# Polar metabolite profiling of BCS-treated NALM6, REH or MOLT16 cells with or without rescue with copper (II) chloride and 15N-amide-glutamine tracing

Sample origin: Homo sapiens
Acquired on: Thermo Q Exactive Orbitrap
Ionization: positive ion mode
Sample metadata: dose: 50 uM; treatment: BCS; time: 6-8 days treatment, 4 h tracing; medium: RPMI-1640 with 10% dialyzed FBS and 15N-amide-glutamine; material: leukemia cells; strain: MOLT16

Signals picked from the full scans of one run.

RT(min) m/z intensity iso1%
6.12 139.074 3.4e5 -
6.12 97.040 6.8e4 -
6.14 144.081 1.3e5 -
6.14 207.124 7.7e4 -
6.14 214.180 7.4e4 -
6.17 338.034 2.7e5 -
6.17 172.072 1.7e5 -
6.17 224.114 9.9e4 -
6.17 139.062 9.7e4 -
6.17 211.119 8.6e4 -
6.17 181.072 8.2e4 -
6.17 290.058 8.0e4 -
6.17 178.098 7.7e4 -
6.17 189.114 6.4e4 -
6.19 130.061 2.2e5 -
6.19 118.065 1.8e5 -
6.19 159.092 1.2e5 -
6.19 99.068 1.1e5 -
6.19 299.122 1.0e5 -
6.19 276.195 8.6e4 -
6.19 121.064 8.0e4 -
6.19 133.061 6.8e4 -
6.22 213.087 1.0e5 -
6.22 284.294 8.7e4 -
6.24 203.103 7.6e5 -
6.24 90.055 6.5e5 -
6.24 104.053 6.0e5 -
6.24 113.023 5.6e5 -
6.24 130.159 2.7e5 -
6.24 146.060 1.9e5 -
6.24 113.090 9.5e4 -
6.24 413.021 8.2e4 -
6.24 107.061 8.0e4 -
6.24 358.367 6.7e4 -
6.27 158.068 8.1e5 -
6.27 155.069 8.1e5 -
6.27 109.063 7.8e5 -
6.27 160.061 7.5e5 -
6.27 124.083 3.0e5 -
6.27 556.031 2.9e5 23
6.27 140.045 2.4e5 -
6.27 142.050 2.3e5 -
6.27 516.038 1.7e5 -
6.27 155.075 1.4e5 -
6.27 151.058 9.9e4 -
6.27 107.066 9.8e4 -
6.27 132.081 9.3e4 -
6.27 502.244 8.7e4 -
6.27 270.315 6.9e4 -
6.29 319.064 6.4e5 16
6.29 137.045 2.5e5 -
6.29 157.072 1.8e5 -
6.29 210.061 1.3e5 -
6.29 163.076 6.1e4 -
6.29 267.083 5.5e4 -
6.31 319.019 5.7e5 -
6.31 256.056 1.6e5 -
6.31 72.044 1.4e5 -
6.31 90.547 1.2e5 -
6.34 450.932 3.0e5 -
6.34 428.082 1.1e5 -
6.34 169.015 9.8e4 -
6.34 135.056 8.8e4 -
6.34 158.077 8.8e4 -
6.34 134.118 8.0e4 -
6.34 548.012 6.7e4 -
6.34 294.115 5.6e4 -
6.36 131.034 1.4e5 -
6.36 312.114 8.6e4 -
6.36 379.972 7.2e4 -
6.39 123.041 8.1e4 -
6.41 169.145 8.8e4 -
6.41 100.076 6.0e4 -
6.44 328.109 6.0e4 -
6.44 475.953 6.0e4 -
6.46 691.991 1.5e5 -
6.48 335.014 2.6e5 -
6.48 414.034 1.0e5 -
6.48 366.984 6.3e4 -
6.51 124.083 3.7e5 -
6.51 99.068 7.8e4 -
6.51 466.907 7.2e4 -
6.51 113.090 7.1e4 -
6.53 167.034 6.5e4 -
6.53 194.085 6.1e4 -
6.56 212.056 3.1e5 -
6.56 142.069 8.1e4 -
6.56 256.175 5.9e4 -
6.58 339.025 1.8e5 -
6.58 245.194 8.2e4 -
6.58 164.067 6.7e4 -
6.58 681.478 6.5e4 -
6.58 288.195 5.7e4 -
6.61 230.066 2.2e5 -
6.63 152.057 4.3e5 -
6.63 218.066 7.2e4 -
6.63 258.060 6.1e4 -
6.63 209.154 5.7e4 -
6.63 97.040 5.7e4 -
6.63 160.133 5.6e4 -
6.63 475.952 5.6e4 -
6.65 215.066 1.3e5 -
6.68 203.067 7.7e5 -
6.68 410.072 6.1e5 -
6.68 420.955 5.6e5 -
6.68 217.082 5.1e5 -
6.68 170.093 4.9e5 -
6.68 73.076 4.8e5 -
6.68 123.067 4.4e5 -
6.68 131.082 3.8e5 -
6.68 193.109 3.2e5 -
6.68 141.077 3.1e5 -
6.68 195.088 3.1e5 -
6.68 191.093 3.1e5 -
6.68 102.066 3.0e5 -
6.68 209.103 2.8e5 -
6.68 197.104 2.7e5 -
6.68 239.139 2.4e5 -
6.68 184.108 2.1e5 -
6.68 247.092 1.9e5 -
6.68 185.104 1.9e5 -
6.68 150.066 1.9e5 -
6.68 171.088 1.8e5 -
6.68 207.124 1.7e5 -
6.68 205.108 1.5e5 -
6.68 177.077 1.4e5 -
6.68 189.114 1.2e5 -
6.68 180.077 1.1e5 -
6.68 157.097 1.0e5 -
6.68 276.070 1.0e5 -
6.68 100.051 9.8e4 -
6.68 232.119 9.7e4 -
6.68 133.061 9.4e4 -
6.68 183.077 8.8e4 -
6.68 103.050 8.7e4 -
6.68 130.087 8.2e4 -
6.68 108.056 7.7e4 -
6.68 317.097 7.6e4 -
6.70 102.128 1.6e5 -
6.70 818.928 1.6e5 -
6.70 169.145 8.2e4 -
6.70 187.072 7.9e4 -
6.70 197.056 7.6e4 -
6.70 733.000 7.2e4 -
6.70 810.596 5.7e4 -
6.73 336.022 3.8e5 -
6.73 201.051 6.5e4 -
6.75 146.045 2.8e5 -
6.75 421.959 1.0e5 -
6.75 205.086 7.6e4 -
6.75 516.980 6.5e4 -
6.78 491.983 3.9e5 -
6.78 90.548 2.4e5 -
6.78 436.930 1.8e5 -
6.78 90.659 7.4e4 -
6.78 304.065 7.1e4 -
6.78 188.129 5.7e4 -
6.80 830.905 1.8e5 38
6.80 203.139 8.5e4 -
6.80 392.010 6.5e4 -
6.80 595.957 6.0e4 -
6.83 86.079 3.8e5 -
6.83 345.085 1.0e5 -
6.83 76.039 1.0e5 -
6.83 206.103 8.2e4 -
6.83 113.091 7.9e4 -
6.83 98.048 7.6e4 -
6.83 100.087 7.1e4 -
6.83 300.200 5.4e4 -
6.85 178.123 2.2e5 -
6.85 435.938 1.9e5 -
6.85 134.081 8.7e4 -
6.85 194.118 7.9e4 -
6.85 846.863 7.6e4 -
6.85 237.164 6.3e4 -
6.87 194.045 6.9e4 -
6.90 496.939 1.5e5 -
6.90 304.050 9.9e4 -
6.92 252.047 1.0e5 -
6.95 234.077 2.0e5 -
6.95 630.046 1.3e5 -
6.97 300.068 7.4e4 -
6.97 853.886 7.0e4 84
6.97 782.956 5.9e4 -
7.00 90.091 3.7e5 -
7.00 132.095 3.3e5 -
7.00 805.943 6.9e4 -
7.00 207.061 6.7e4 -
7.02 177.088 2.9e5 -
7.02 224.039 1.1e5 -
7.02 302.242 9.3e4 -
7.05 124.082 2.7e5 -
7.05 413.140 1.5e5 -
7.05 123.097 1.2e5 -
7.05 141.139 6.5e4 -
7.07 222.097 8.2e5 -
7.07 72.081 7.4e5 -
7.07 191.103 5.8e5 -
7.07 309.064 5.0e5 -
7.07 168.077 3.2e5 -
7.07 123.067 3.0e5 -
7.07 170.093 2.6e5 -
7.07 73.076 2.6e5 -
7.07 145.097 2.6e5 -
7.07 141.077 2.3e5 -
7.07 193.109 2.3e5 -
7.07 209.104 2.3e5 -
7.07 161.092 2.2e5 -
7.07 852.883 1.7e5 -
7.07 171.088 1.3e5 -
7.07 165.088 1.2e5 -
7.07 491.925 1.1e5 -
7.07 221.113 1.1e5 -
7.07 501.002 8.8e4 -
7.07 249.108 8.4e4 -
7.07 532.953 8.0e4 -
7.07 506.257 7.0e4 -
7.07 513.086 6.6e4 -
7.10 459.975 2.1e5 45
7.10 222.055 1.0e5 -
7.10 858.891 9.5e4 -
7.10 199.002 6.7e4 -
7.10 868.847 5.9e4 -
7.12 440.942 5.8e5 18
7.12 436.142 3.8e5 -
7.12 804.940 1.8e5 -
7.12 220.095 1.8e5 -
7.12 456.917 1.0e5 -
7.12 161.165 9.1e4 -
7.14 181.029 4.6e5 -
7.14 408.970 2.2e5 -
7.14 206.078 2.2e5 -
7.14 140.002 1.7e5 -
7.14 183.062 1.3e5 -
7.14 146.165 7.2e4 -
7.17 155.974 2.1e5 -
7.17 295.053 1.7e5 -
7.17 205.119 1.1e5 -
7.17 238.027 6.4e4 -
7.19 287.086 4.9e5 -
7.19 273.071 4.3e5 -
7.19 173.201 3.0e5 -
7.19 461.358 2.8e5 31
7.19 271.092 2.5e5 -
7.19 242.066 1.9e5 -
7.19 358.123 1.8e5 -
7.19 410.968 1.8e5 -
7.19 776.962 1.7e5 -
7.19 430.000 1.7e5 -
7.19 317.085 1.6e5 -
7.19 297.068 1.4e5 -
7.19 190.084 1.4e5 -
7.19 277.054 1.2e5 -
7.19 438.220 9.1e4 -
7.19 130.123 7.9e4 -
7.22 367.004 6.3e5 -
7.22 214.032 6.1e5 -
7.22 388.986 5.9e5 -
7.22 387.102 4.9e5 -
7.22 127.050 4.8e5 -
7.22 653.102 4.2e5 25
7.22 433.107 4.1e5 -
7.22 258.060 2.8e5 -
7.22 806.938 2.7e5 -
7.22 361.123 2.6e5 -
7.22 784.954 2.5e5 -
7.22 201.051 2.5e5 -
7.22 245.076 2.4e5 -
7.22 256.092 2.2e5 -
7.22 261.144 1.9e5 -
7.22 124.091 1.8e5 -
7.22 289.102 1.8e5 -
7.22 305.097 1.7e5 -
7.22 244.080 1.6e5 -
7.22 186.040 1.5e5 -
7.22 347.107 1.4e5 -
7.22 264.071 1.3e5 -
7.22 344.107 1.3e5 -
7.22 143.045 1.2e5 -
7.22 109.040 1.1e5 -
7.22 243.097 8.3e4 -
7.22 270.059 6.2e4 -
7.24 176.038 5.9e5 -
7.24 303.081 3.6e5 -
7.24 146.027 3.5e5 -
7.24 158.064 2.1e5 -
7.24 325.063 1.2e5 -
7.24 124.063 1.2e5 -
7.24 415.097 1.1e5 -
7.24 213.087 1.1e5 -
7.24 317.096 1.0e5 -
7.24 181.061 9.9e4 -
7.24 168.069 8.1e4 -
7.24 210.061 6.9e4 -
7.27 158.027 4.0e5 -
7.27 211.054 2.2e5 -
7.27 199.072 1.9e5 -
7.27 125.035 1.1e5 -
7.27 200.056 8.6e4 -
7.27 218.066 7.8e4 -
7.29 217.082 5.6e5 -
7.29 538.005 5.1e5 -
7.29 184.061 4.8e5 -
7.29 328.063 4.8e5 -
7.29 272.076 3.8e5 -
7.29 241.154 3.6e5 -
7.29 318.080 2.9e5 -
7.29 721.503 2.7e5 44
7.29 434.128 2.7e5 -
7.29 278.099 2.6e5 -
7.29 289.054 2.6e5 -
7.29 276.070 2.5e5 -
7.29 421.144 2.4e5 -
7.29 451.073 2.3e5 -
7.29 233.065 1.8e5 -
7.29 167.155 1.6e5 -
7.29 316.064 1.4e5 -
7.29 172.061 1.4e5 -
7.29 128.071 1.3e5 -
7.29 140.034 1.3e5 -
7.29 121.088 1.2e5 -
7.29 259.092 1.0e5 -
7.29 279.091 9.8e4 -
7.29 100.076 9.7e4 -
7.29 205.191 9.2e4 -
7.29 388.086 7.4e4 -
7.32 75.076 8.1e5 -
7.32 309.064 6.9e5 -
7.32 229.082 6.1e5 -
7.32 285.072 6.1e5 -
7.32 121.081 5.2e5 -
7.32 191.103 4.0e5 -
7.32 117.068 2.5e5 -
7.32 184.108 2.2e5 -
7.32 286.065 1.8e5 -
7.32 157.097 1.8e5 -
7.32 146.081 1.7e5 -
7.32 320.077 1.7e5 -
7.32 266.086 1.5e5 -
7.32 188.093 1.5e5 -
7.32 178.035 1.5e5 -
7.32 160.024 1.4e5 -
7.32 215.067 1.3e5 -
7.32 326.107 1.3e5 -
7.32 142.086 1.2e5 -
7.32 275.075 1.1e5 -
7.32 170.118 1.1e5 -
7.32 172.142 9.8e4 -
7.32 120.045 9.3e4 -
7.34 108.056 1.2e5 -
7.36 384.152 7.3e5 14
7.36 173.056 3.9e5 -
7.36 632.968 1.1e5 -
7.39 124.082 7.2e5 -
7.39 190.109 5.7e5 -
7.39 97.064 4.2e5 -
7.39 72.068 3.3e5 -
7.39 124.051 3.1e5 -
7.39 98.048 3.0e5 -
7.39 341.046 2.5e5 -
7.39 82.053 2.3e5 -
7.39 433.330 2.0e5 -
7.39 98.068 1.9e5 -
7.39 485.070 1.5e5 -
7.39 88.112 1.4e5 -
7.39 199.145 1.4e5 -
7.39 228.232 1.1e5 -
7.39 102.074 9.8e4 -
7.39 199.119 8.8e4 -
7.39 226.017 8.7e4 -
7.41 220.082 6.3e5 -
7.41 76.039 4.8e5 -
7.41 99.068 3.4e5 -
7.41 174.998 3.0e5 -
7.41 124.081 2.7e5 -
7.41 213.160 2.1e5 -
7.41 195.136 1.5e5 -
7.41 255.043 1.4e5 -
7.41 167.034 1.2e5 -
7.41 175.090 1.2e5 -
7.41 290.086 1.1e5 -
7.41 142.134 1.0e5 -
7.41 133.061 9.7e4 -
7.44 319.063 5.4e5 -
7.44 228.050 2.4e5 -
7.44 124.095 2.0e5 -
7.44 143.034 1.7e5 -
7.44 463.088 1.2e5 -
7.44 349.038 1.2e5 -
7.44 112.076 8.7e4 -
7.46 192.087 5.7e5 -
7.46 382.133 4.1e5 -
7.46 367.048 4.0e5 -
7.46 322.075 3.9e5 -
7.46 289.071 3.7e5 -
7.46 279.070 3.0e5 -
7.46 389.030 2.9e5 -
7.46 381.044 2.8e5 -
7.46 183.029 1.9e5 -
7.46 263.090 1.9e5 -
